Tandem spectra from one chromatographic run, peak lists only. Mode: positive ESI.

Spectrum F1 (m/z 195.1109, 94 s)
81.070[115]|84.043[150]|88.953[130]|96.996[75]|108.079[99]|116.985[138]|126.010[217]|135.043[134]|135.990[103]|151.113[194]|151.132[126]|152.110[118]|163.059[190]|165.005[344]|195.113[999]

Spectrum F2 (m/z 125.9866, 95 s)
78.997[154]|82.071[122]|83.047[42]|84.959[999]|85.962[112]|97.015[167]|97.066[119]|98.062[132]|102.970[106]|108.051[199]|109.029[112]|111.993[154]

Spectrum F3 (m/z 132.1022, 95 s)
84.960[118]|86.061[44]|86.096[999]|90.948[99]|97.930[66]|113.063[83]|113.966[74]|114.094[56]|120.979[44]|132.104[561]

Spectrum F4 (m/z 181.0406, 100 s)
83.954[53]|95.967[102]|97.068[150]|97.968[722]|102.037[165]|102.970[150]|107.955[247]|113.963[679]|115.013[257]|115.035[73]|118.944[155]|124.039[63]|124.056[179]|124.111[194]|125.004[73]|125.056[165]|128.955[112]|128.982[87]|131.973[315]|132.113[136]|139.966[247]|141.957[999]|144.991[102]|146.043[131]|147.983[82]|150.987[175]|159.966[713]|162.091[155]|162.146[73]|163.030[92]|163.939[252]|169.062[223]|177.983[126]

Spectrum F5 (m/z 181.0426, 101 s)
84.948[101]|84.959[168]|95.974[111]|96.971[66]|97.009[133]|97.970[332]|98.972[89]|99.040[79]|99.948[104]|100.995[101]|105.034[117]|108.063[171]|111.090[76]|112.958[117]|113.964[521]|119.001[161]|123.042[123]|129.967[92]|130.066[92]|131.969[92]|133.992[82]|136.077[117]|136.950[107]|141.891[60]|141.961[999]|142.040[145]|145.020[136]|159.969[218]|163.027[114]|163.085[70]|163.942[85]|165.082[126]|166.051[104]|177.987[142]

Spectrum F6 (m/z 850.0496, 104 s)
157.906[44]|164.957[49]|186.078[38]|212.918[95]|220.067[38]|228.916[54]|229.921[37]|233.915[48]|236.965[42]|243.945[77]|245.938[114]|246.928[58]|246.989[64]|247.934[61]|256.971[58]|277.957[40]|286.358[38]|319.870[37]|319.931[72]|328.961[53]|330.246[37]|339.946[44]|356.840[46]|373.755[41]|427.943[37]|478.807[43]|543.966[37]|558.133[40]|585.981[47]|642.046[37]|675.980[215]|807.902[62]|807.998[999]|809.003[137]|848.303[38]|850.050[120]

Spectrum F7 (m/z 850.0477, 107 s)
134.996[52]|138.058[68]|138.979[38]|153.986[36]|165.950[37]|168.009[34]|181.943[43]|188.079[40]|221.938[32]|223.940[31]|227.928[91]|228.911[51]|229.921[53]|246.928[57]|247.929[39]|248.920[36]|263.940[48]|278.807[45]|287.996[41]|319.934[46]|325.978[33]|359.944[35]|366.137[38]|375.439[33]|396.230[50]|448.015[51]|483.651[34]|543.960[92]|563.966[70]|564.954[37]|606.031[38]|620.587[35]|667.747[39]|675.978[84]|807.999[999]|808.997[145]

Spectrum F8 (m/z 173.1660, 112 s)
80.948[127]|84.959[957]|85.067[184]|85.963[60]|90.900[78]|95.049[134]|97.063[138]|99.022[113]|109.103[120]|113.059[109]|113.094[124]|114.049[109]|114.090[117]|114.115[127]|115.092[201]|125.990[230]|126.936[78]|131.121[385]|131.932[81]|141.960[176]|142.044[145]|146.023[145]|146.995[99]|148.979[131]|156.138[999]|165.006[194]|173.167[717]

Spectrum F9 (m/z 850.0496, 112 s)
97.027[38]|144.954[43]|161.036[49]|164.965[40]|175.993[46]|191.014[37]|194.988[48]|204.094[39]|225.929[43]|227.934[59]|228.930[58]|237.946[51]|243.937[42]|245.935[144]|246.921[129]|247.932[36]|253.961[43]|319.935[95]|320.904[39]|328.969[66]|337.942[38]|355.989[37]|361.936[45]|432.938[43]|436.034[40]|446.916[37]|471.947[37]|543.966[153]|563.982[64]|652.277[39]|675.986[243]|779.126[71]|808.003[999]|809.036[144]|811.367[47]|846.271[41]

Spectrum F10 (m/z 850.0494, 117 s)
135.009[48]|152.010[43]|162.965[41]|207.932[37]|212.026[41]|225.931[68]|227.922[65]|236.964[71]|245.936[60]|246.047[52]|246.928[66]|247.933[114]|252.823[39]|253.903[37]|297.045[43]|319.939[41]|320.911[36]|341.899[45]|344.938[38]|388.985[46]|451.954[60]|541.986[53]|583.972[71]|584.915[38]|607.977[50]|648.557[38]|655.972[60]|670.400[44]|675.971[130]|693.996[54]|807.941[102]|808.005[999]|808.990[212]|809.973[37]|810.023[71]|830.751[53]

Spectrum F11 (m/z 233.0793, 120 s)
84.959[136]|85.028[258]|100.971[44]|101.976[44]|102.972[67]|113.966[69]|114.088[48]|115.077[53]|116.077[46]|116.989[44]|117.959[44]|118.946[67]|125.985[105]|133.088[43]|134.974[42]|143.058[42]|143.998[80]|144.957[100]|145.980[42]|155.077[55]|162.009[104]|162.967[116]|163.027[42]|174.053[66]|174.988[153]|181.037[85]|190.949[42]|193.008[174]|195.021[53]|205.039[46]|207.174[48]|208.977[43]|209.070[61]|211.013[61]|212.236[42]|233.081[999]

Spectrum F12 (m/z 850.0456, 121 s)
153.988[61]|155.986[100]|156.966[62]|194.000[54]|210.919[56]|230.927[61]|237.971[74]|243.941[77]|245.933[162]|246.919[85]|250.915[82]|256.022[64]|299.928[120]|303.004[64]|315.931[54]|319.936[166]|337.942[113]|338.098[66]|348.982[61]|359.937[61]|369.935[56]|388.989[54]|446.978[61]|460.079[57]|460.985[71]|543.966[90]|579.902[64]|608.004[67]|631.488[62]|675.982[167]|676.985[64]|677.967[71]|694.002[57]|807.999[999]|809.012[290]|850.040[116]

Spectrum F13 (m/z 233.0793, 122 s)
84.959[278]|85.028[636]|95.081[151]|100.969[358]|105.033[259]|113.961[264]|114.064[127]|118.943[155]|125.986[377]|129.944[122]|135.967[151]|143.986[118]|156.059[104]|157.109[170]|162.970[189]|163.021[104]|165.106[104]|165.906[193]|173.089[108]|174.080[189]|174.999[146]|176.980[174]|181.040[240]|187.029[141]|188.986[132]|190.967[217]|193.005[189]|195.907[90]|207.037[174]|210.968[137]|211.019[165]|214.150[189]|216.030[165]|217.081[170]|223.047[132]|233.077[999]

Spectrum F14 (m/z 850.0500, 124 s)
129.899[63]|153.004[43]|160.973[41]|167.943[39]|171.010[44]|174.001[44]|175.983[45]|184.965[48]|204.075[45]|209.976[54]|212.914[67]|225.933[105]|226.913[47]|227.929[73]|244.930[42]|245.936[99]|246.917[81]|247.917[50]|248.916[100]|256.969[47]|260.006[48]|265.942[48]|280.912[38]|320.926[86]|323.031[38]|368.981[44]|391.913[42]|425.397[78]|452.995[53]|611.098[48]|644.012[44]|675.968[120]|808.003[999]|809.000[229]|810.004[39]|850.041[68]

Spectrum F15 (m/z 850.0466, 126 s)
80.946[39]|130.989[42]|153.002[37]|165.951[45]|183.958[43]|197.050[41]|204.082[37]|205.041[37]|225.933[85]|227.930[36]|229.048[42]|238.955[50]|248.919[37]|265.017[41]|266.021[42]|298.927[37]|299.931[137]|344.930[52]|386.981[39]|391.681[41]|391.928[48]|451.954[41]|452.962[60]|561.941[37]|562.891[36]|591.886[54]|601.322[41]|601.737[37]|655.957[48]|675.970[76]|688.829[42]|695.012[39]|740.796[48]|808.002[999]|809.009[217]|850.039[123]

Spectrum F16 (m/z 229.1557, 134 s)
77.037[69]|84.961[73]|95.048[71]|97.968[69]|105.033[489]|115.055[47]|123.047[80]|125.095[73]|126.101[75]|127.034[59]|129.103[57]|134.059[67]|140.972[63]|145.014[61]|146.965[90]|149.060[999]|150.061[116]|159.969[41]|161.131[92]|162.971[65]|164.991[104]|167.153[47]|169.039[67]|172.101[90]|174.991[106]|176.947[53]|181.951[82]|210.084[39]|215.868[82]|229.157[133]

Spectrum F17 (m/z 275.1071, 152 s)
81.057[47]|82.064[40]|84.046[51]|86.006[34]|86.094[41]|87.927[42]|98.051[41]|110.066[31]|114.038[999]|115.043[45]|116.031[49]|116.071[518]|117.075[87]|124.083[47]|128.108[47]|130.085[40]|132.049[276]|134.043[69]|136.078[39]|151.975[32]|170.078[62]|176.072[35]|193.120[35]|202.054[99]|208.993[61]|238.188[32]|247.180[34]|256.153[78]|257.099[363]|260.154[61]|273.226[34]|275.108[449]

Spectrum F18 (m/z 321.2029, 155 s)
83.047[206]|84.043[336]|84.079[488]|86.097[327]|87.098[215]|105.066[211]|110.073[193]|114.094[229]|115.099[175]|128.071[412]|129.099[220]|130.071[309]|130.087[484]|135.082[175]|139.009[175]|141.106[202]|144.065[264]|144.108[202]|147.116[350]|148.113[224]|156.086[193]|159.090[211]|160.102[184]|175.114[242]|187.107[206]|207.126[202]|237.216[229]|244.171[999]|245.165[197]|273.192[188]|275.146[184]|283.203[506]|289.151[367]|301.088[175]|319.222[340]|319.250[188]

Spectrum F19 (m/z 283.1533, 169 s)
126.055[73]|128.070[112]|144.066[276]|154.050[45]|172.061[999]|240.160[74]|265.144[51]|283.154[206]

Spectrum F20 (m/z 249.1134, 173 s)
84.083[80]|86.096[55]|95.084[61]|115.056[163]|117.068[93]|119.086[58]|121.065[73]|123.081[59]|128.062[153]|129.069[159]|130.070[61]|131.086[95]|135.045[53]|141.070[138]|141.092[82]|157.063[64]|158.069[61]|159.083[61]|160.052[62]|161.099[50]|167.072[66]|170.074[105]|171.040[68]|173.065[77]|175.114[51]|181.061[54]|187.075[87]|188.074[75]|189.093[140]|195.097[54]|203.070[58]|204.079[56]|215.131[80]|231.106[86]|231.142[60]|249.112[999]

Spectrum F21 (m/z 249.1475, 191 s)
85.032[54]|105.070[109]|113.092[46]|123.087[46]|124.084[45]|128.059[48]|131.002[44]|131.088[41]|132.063[56]|132.086[69]|137.057[48]|139.075[45]|141.067[42]|142.080[41]|144.085[59]|162.105[51]|163.153[52]|165.916[41]|169.069[48]|171.115[41]|175.114[76]|179.035[50]|188.069[42]|188.122[48]|189.144[50]|192.073[53]|202.135[57]|203.123[54]|208.173[58]|219.081[63]|225.083[46]|231.166[45]|232.170[44]|239.180[44]|242.186[105]|249.146[999]

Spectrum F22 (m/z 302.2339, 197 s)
79.057[84]|84.082[47]|85.028[999]|86.026[52]|95.087[42]|97.065[59]|107.015[38]|110.062[55]|111.044[42]|111.120[36]|117.058[55]|124.048[40]|127.075[54]|131.087[73]|132.029[233]|132.097[46]|138.131[71]|141.129[56]|142.089[40]|145.044[36]|145.099[48]|152.031[55]|174.043[59]|175.051[37]|188.092[237]|208.035[39]|215.088[36]|231.093[47]|231.193[41]|243.162[125]|256.204[37]|266.147[45]|267.187[41]|282.167[52]|300.182[85]|302.236[683]

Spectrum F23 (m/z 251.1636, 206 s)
81.071[43]|82.930[45]|83.086[65]|85.027[68]|94.075[33]|109.058[34]|109.104[36]|110.105[41]|120.081[39]|123.042[61]|125.118[32]|131.010[33]|131.085[36]|132.088[40]|133.101[45]|138.086[32]|138.130[35]|171.111[38]|175.108[68]|176.108[70]|180.067[36]|182.062[35]|183.118[49]|190.098[34]|190.129[56]|205.018[37]|209.048[45]|213.039[65]|219.071[33]|223.132[36]|234.151[55]|235.109[35]|243.058[38]|245.080[37]|249.062[41]|251.164[999]

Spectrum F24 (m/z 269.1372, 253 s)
83.087[120]|91.053[90]|95.084[83]|96.053[80]|98.973[188]|99.087[88]|112.985[93]|116.073[83]|119.019[75]|120.055[75]|131.085[75]|133.101[83]|134.097[85]|137.058[108]|147.044[78]|149.055[128]|155.111[108]|160.118[103]|161.062[108]|161.138[88]|164.063[85]|171.104[93]|174.095[128]|177.129[80]|184.081[78]|190.066[93]|191.936[115]|197.010[80]|197.095[103]|211.097[103]|241.131[90]|247.003[108]|251.182[100]|253.143[103]|267.208[120]|269.141[999]

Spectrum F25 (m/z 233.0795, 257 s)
81.070[141]|83.047[172]|84.961[286]|98.972[70]|111.042[150]|132.080[119]|137.055[233]|141.043[150]|145.073[158]|148.019[180]|161.012[185]|169.015[92]|169.104[189]|180.076[224]|193.049[207]|217.053[84]|220.088[180]|222.117[189]|227.072[172]|233.076[999]

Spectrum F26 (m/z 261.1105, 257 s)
82.066[102]|82.981[63]|93.054[58]|105.071[49]|110.080[48]|118.940[46]|123.038[42]|124.109[69]|127.055[62]|129.070[37]|139.113[60]|148.064[67]|161.139[92]|179.002[74]|192.991[99]|199.096[76]|205.018[58]|211.051[70]|213.092[39]|217.115[62]|220.107[46]|225.150[21]|227.168[81]|232.141[70]|234.105[70]|246.185[67]|261.113[999]

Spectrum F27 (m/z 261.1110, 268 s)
82.067[73]|85.063[71]|97.105[94]|105.071[106]|109.067[66]|115.056[68]|121.054[61]|127.070[99]|129.066[89]|136.045[92]|137.095[85]|149.066[59]|149.096[80]|153.074[78]|155.079[59]|159.102[61]|162.023[75]|166.041[99]|174.994[87]|183.095[115]|184.097[89]|187.072[61]|189.047[75]|196.028[82]|198.083[127]|199.134[99]|205.036[68]|205.084[61]|221.045[113]|227.059[68]|229.014[87]|238.100[92]|238.927[99]|252.136[78]|259.179[75]|261.113[999]

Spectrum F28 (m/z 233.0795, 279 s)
93.069[80]|96.995[75]|109.066[93]|109.099[84]|112.046[89]|120.079[91]|121.099[58]|128.057[53]|132.082[44]|135.035[58]|137.993[71]|161.030[53]|165.016[64]|170.013[53]|189.167[78]|203.022[53]|222.123[69]|231.052[95]|233.081[999]

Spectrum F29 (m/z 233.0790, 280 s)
95.084[115]|112.114[65]|119.015[36]|132.890[67]|134.063[89]|135.051[69]|136.120[83]|151.060[71]|154.103[89]|155.040[54]|155.092[87]|156.041[52]|160.123[63]|162.006[67]|173.126[97]|181.062[71]|182.089[81]|187.069[61]|188.094[65]|192.085[52]|199.056[30]|200.106[75]|209.052[63]|220.104[71]|229.106[57]|233.082[999]

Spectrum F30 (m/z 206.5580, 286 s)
77.038[148]|81.033[48]|93.004[30]|95.051[37]|105.033[999]|106.038[141]|149.058[44]|150.130[37]|151.977[38]|160.992[162]|179.002[231]|180.995[34]|195.049[101]|197.014[226]

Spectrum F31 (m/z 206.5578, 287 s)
77.039[165]|81.070[31]|84.960[42]|85.060[37]|92.019[36]|96.055[36]|97.098[36]|105.034[999]|106.034[69]|106.918[31]|117.003[62]|119.056[36]|133.101[42]|147.985[67]|150.982[32]|151.088[35]|154.980[37]|160.101[32]|160.990[115]|170.000[31]|178.951[32]|178.998[182]|179.110[44]|195.053[39]|196.120[66]|196.175[34]|197.014[131]

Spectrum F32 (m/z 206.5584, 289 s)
84.083[103]|95.048[69]|95.088[119]|105.034[999]|111.082[83]|117.002[72]|131.012[75]|134.099[92]|145.103[125]|149.091[108]|151.047[122]|153.024[94]|160.989[153]|163.121[89]|166.078[58]|168.033[53]|169.099[139]|184.003[86]|185.232[33]|188.100[47]|197.025[75]|197.140[92]|197.812[47]|198.016[83]|203.108[105]

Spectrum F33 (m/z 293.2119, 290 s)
79.052[120]|81.070[150]|83.048[270]|83.086[160]|93.069[117]|95.048[131]|96.068[120]|97.065[150]|105.037[120]|109.067[186]|109.105[124]|111.115[150]|119.073[146]|121.091[117]|122.101[204]|133.027[157]|135.035[131]|135.085[303]|149.095[117]|161.091[171]|161.127[153]|163.152[124]|167.148[142]|176.108[146]|177.130[139]|183.117[171]|195.050[182]|199.101[160]|213.105[150]|229.083[150]|232.180[262]|247.131[197]|247.182[179]|248.137[160]|256.976[160]|293.215[999]

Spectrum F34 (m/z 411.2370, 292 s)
81.070[59]|84.074[40]|95.087[71]|97.077[44]|98.109[35]|105.039[35]|119.085[36]|123.119[35]|125.060[47]|127.111[53]|128.061[50]|132.092[46]|135.116[47]|143.072[44]|146.099[40]|147.116[63]|151.076[36]|155.108[35]|160.116[42]|163.150[41]|165.093[44]|183.028[43]|184.112[48]|210.226[41]|213.127[49]|213.148[40]|213.173[45]|220.093[44]|247.096[64]|258.183[118]|283.176[39]|301.118[48]|311.114[40]|315.211[37]|409.343[39]|411.239[999]

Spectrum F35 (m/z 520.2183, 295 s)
93.075[31]|97.065[43]|105.034[252]|106.038[49]|107.050[32]|107.090[36]|109.100[49]|117.092[49]|133.102[52]|137.093[34]|148.089[36]|149.061[999]|150.066[112]|151.065[56]|159.113[43]|166.133[32]|183.143[33]|184.072[157]|193.086[193]|217.137[39]|224.199[40]|275.123[45]|293.098[54]|294.106[35]|333.191[43]|337.130[94]|502.362[35]|506.360[31]|517.273[62]|517.368[44]|517.446[31]

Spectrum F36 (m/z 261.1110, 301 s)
81.064[73]|108.043[54]|109.097[93]|127.039[86]|133.103[67]|146.043[73]|158.098[73]|159.106[65]|162.144[93]|167.109[80]|173.133[52]|179.059[65]|195.972[78]|216.999[60]|217.071[114]|225.183[78]|229.949[73]|239.139[73]|241.080[83]|245.066[86]|248.086[54]|251.146[88]|261.113[999]

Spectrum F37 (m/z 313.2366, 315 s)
75.946[23]|79.056[32]|80.059[40]|81.069[66]|93.071[76]|105.034[109]|106.039[30]|117.106[32]|119.087[48]|127.115[22]|131.088[54]|137.133[22]|149.060[700]|149.094[30]|150.064[65]|158.108[22]|163.152[24]|179.150[37]|185.176[35]|189.114[26]|208.951[26]|209.055[25]|219.206[25]|224.169[25]|233.113[24]|257.253[29]|274.155[28]|277.220[41]|279.228[25]|291.173[24]|293.207[24]|295.082[24]|311.169[22]|311.198[27]|311.259[24]|313.237[999]

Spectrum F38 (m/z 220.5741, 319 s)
77.035[91]|81.030[93]|81.066[67]|83.046[66]|84.961[84]|85.100[69]|88.987[64]|90.941[62]|105.034[999]|116.973[57]|117.003[53]|121.061[67]|123.046[64]|130.978[69]|132.088[60]|133.064[42]|160.987[51]|165.939[49]|173.008[38]|181.015[91]|185.010[64]|191.017[115]|197.014[118]|203.104[62]|204.976[75]|209.065[82]|211.990[36]|215.022[124]|216.030[42]|218.070[73]

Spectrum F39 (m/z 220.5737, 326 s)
77.041[166]|95.049[40]|105.033[999]|105.070[47]|106.035[178]|117.001[68]|117.068[73]|121.103[31]|123.013[47]|132.978[38]|153.992[39]|158.004[32]|159.967[51]|160.988[96]|161.995[66]|168.994[39]|169.969[38]|179.004[258]|180.007[41]|196.946[40]|197.015[252]|198.991[46]|199.012[31]|204.970[43]|205.013[42]|209.055[41]|211.990[42]|212.981[52]|214.976[36]|215.024[306]|216.023[70]

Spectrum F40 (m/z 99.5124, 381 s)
78.999[238]|88.004[336]|89.003[114]|96.006[162]|96.067[149]|97.011[999]

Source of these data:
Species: Homo sapiens
Instrument: maXis
Study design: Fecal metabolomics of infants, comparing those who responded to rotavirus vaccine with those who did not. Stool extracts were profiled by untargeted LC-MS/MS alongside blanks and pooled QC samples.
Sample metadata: material: stool; clinical group: rotavirus vaccine responder; treatment: antibiotic use: <6 months; cesarean delivery: Yes; extract: 90% ethanol
Project: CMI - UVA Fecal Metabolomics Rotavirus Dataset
